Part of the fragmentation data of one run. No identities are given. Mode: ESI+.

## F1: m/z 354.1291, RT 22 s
52.999,753 62.981,181 81.054,499 81.958,138 96.077,1000 130.884,46 140.071,357 148.968,93

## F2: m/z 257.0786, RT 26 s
53.976,515 56.966,1000 64.958,605 72.936,473 74.927,558 91.919,244 101.984,237 112.918,797 114.968,232 154.888,268

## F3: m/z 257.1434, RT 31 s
51.942,114 54.989,116 56.963,1000 72.933,123 91.049,234 96.925,109 112.922,125

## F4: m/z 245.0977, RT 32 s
51.932,113 53.031,258 55.928,441 56.935,92 66.975,154 69.979,82 72.928,1000 82.928,84 86.943,334 90.894,58

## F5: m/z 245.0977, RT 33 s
55.932,788 56.962,190 68.011,315 70.064,1000 70.943,470 72.937,639 82.975,213 86.954,157 90.899,412 132.911,770

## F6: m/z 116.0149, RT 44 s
50.014,66 52.024,76 53.004,170 55.933,184 56.046,132 56.978,35 57.986,75 58.064,1000 61.928,39 69.970,37

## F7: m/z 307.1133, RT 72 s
52.011,310 53.032,740 56.042,413 68.041,579 71.004,773 78.025,306 80.040,1000 124.984,360 130.960,218 146.080,376

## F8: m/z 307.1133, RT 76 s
55.925,246 56.935,291 57.024,1000 77.029,328 80.038,354 93.045,137 167.050,669

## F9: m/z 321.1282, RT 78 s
69.040,331 72.936,533 86.082,954 91.057,489 103.055,317 110.081,413 118.061,933 129.058,1000 230.070,679 271.131,484

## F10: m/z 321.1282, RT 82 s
66.971,544 67.979,653 77.034,1000 108.008,566 116.021,510 116.056,651 136.002,593 138.989,705 233.098,739 248.097,732

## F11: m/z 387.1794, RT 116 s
55.049,39 65.028,41 77.029,522 79.044,352 80.045,38 91.043,114 92.045,45 103.042,221 105.058,1000 106.062,59

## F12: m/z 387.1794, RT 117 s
51.017,37 67.046,41 77.030,436 79.045,673 80.047,91 91.043,72 93.057,79 103.043,234 105.058,1000 106.060,129

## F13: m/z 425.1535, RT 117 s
67.046,569 79.042,641 91.042,547 92.041,546 96.074,589 107.072,1000 117.057,460 142.058,459 145.080,518 185.103,678

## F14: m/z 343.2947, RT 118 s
55.024,146 57.041,1000 58.037,155 67.025,51 68.029,72 69.040,70 71.058,106 81.044,91 85.074,91 172.119,44

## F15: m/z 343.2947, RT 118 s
55.026,335 56.028,77 57.042,1000 58.036,212 58.044,86 67.024,68 71.059,137 81.044,97 95.064,56 99.045,49

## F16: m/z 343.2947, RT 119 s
55.048,106 56.049,70 57.063,1000 58.060,187 67.046,81 71.083,33 81.059,92 95.077,65 112.058,35 154.031,21

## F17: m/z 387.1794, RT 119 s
51.017,30 77.030,355 78.033,33 79.046,310 80.048,26 91.043,86 93.060,28 103.042,155 105.058,1000 106.062,69

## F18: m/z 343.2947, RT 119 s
55.048,180 57.063,1000 58.069,38 67.047,117 71.078,94 81.060,34 91.048,27

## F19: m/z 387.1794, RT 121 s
51.017,49 53.031,30 77.030,513 78.032,32 79.045,423 91.046,66 93.058,41 103.042,220 105.058,1000 106.062,46

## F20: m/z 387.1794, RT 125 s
51.030,30 65.050,24 77.052,424 78.055,46 79.067,392 91.069,69 103.073,245 105.088,1000 106.092,93 231.123,25

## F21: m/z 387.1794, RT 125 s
51.020,35 77.030,455 78.031,45 79.045,515 80.048,63 91.042,99 93.056,39 103.042,190 105.058,1000 106.060,105

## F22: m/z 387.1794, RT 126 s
51.016,34 53.031,40 65.031,45 77.030,315 78.034,44 79.044,376 91.042,96 103.042,170 105.057,1000 106.060,104

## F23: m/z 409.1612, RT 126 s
55.013,268 56.041,622 65.031,236 71.053,81 93.060,799 96.927,99 97.995,355 130.035,1000 157.055,86 163.103,856

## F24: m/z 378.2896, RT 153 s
55.063,446 65.049,112 92.064,125 93.072,243 107.079,344 108.085,166 167.102,1000 168.109,274 184.132,618 195.122,243

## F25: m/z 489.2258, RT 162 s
51.017,35 77.030,137 79.046,135 91.044,81 103.041,82 105.059,1000 106.061,76 119.034,55

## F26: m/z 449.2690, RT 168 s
154.064,491 181.076,589 196.086,530 256.096,425 257.104,421 258.112,441 285.114,1000 287.124,962 298.132,554 299.139,783

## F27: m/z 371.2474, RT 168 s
157.087,137 158.092,47 182.093,70 184.112,110 198.125,25 325.169,84 326.171,34 339.184,1000 340.187,293 341.187,25

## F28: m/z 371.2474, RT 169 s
157.086,176 158.094,168 182.095,57 184.110,109 198.125,45 324.156,31 325.169,79 339.186,1000 340.186,277 341.187,56

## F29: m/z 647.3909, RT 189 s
57.067,432 77.036,525 83.047,323 95.047,317 105.068,1000 206.098,350 207.174,420 211.123,588 298.127,678 528.325,331

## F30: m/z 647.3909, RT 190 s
57.067,350 71.084,280 83.047,239 85.027,241 93.068,1000 119.047,604 121.061,582 157.046,374 298.131,316 403.027,222

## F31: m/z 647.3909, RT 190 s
55.050,395 58.072,1000 83.047,667 105.068,544 111.041,374 115.048,595 121.061,304 141.008,465 227.057,347 251.189,312

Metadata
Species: Antarctic bacteria
MS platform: Agilent QTOF
Preparation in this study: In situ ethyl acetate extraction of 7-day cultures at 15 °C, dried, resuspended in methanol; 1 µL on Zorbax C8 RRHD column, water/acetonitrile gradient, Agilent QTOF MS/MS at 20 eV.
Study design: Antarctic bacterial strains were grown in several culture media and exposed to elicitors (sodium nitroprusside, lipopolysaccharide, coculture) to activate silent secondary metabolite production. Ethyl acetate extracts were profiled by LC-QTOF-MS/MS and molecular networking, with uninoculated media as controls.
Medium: CGA
Dataset: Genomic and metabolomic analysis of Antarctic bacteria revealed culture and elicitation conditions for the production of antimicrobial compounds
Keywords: Metabolome, Antarctic, Bacteria
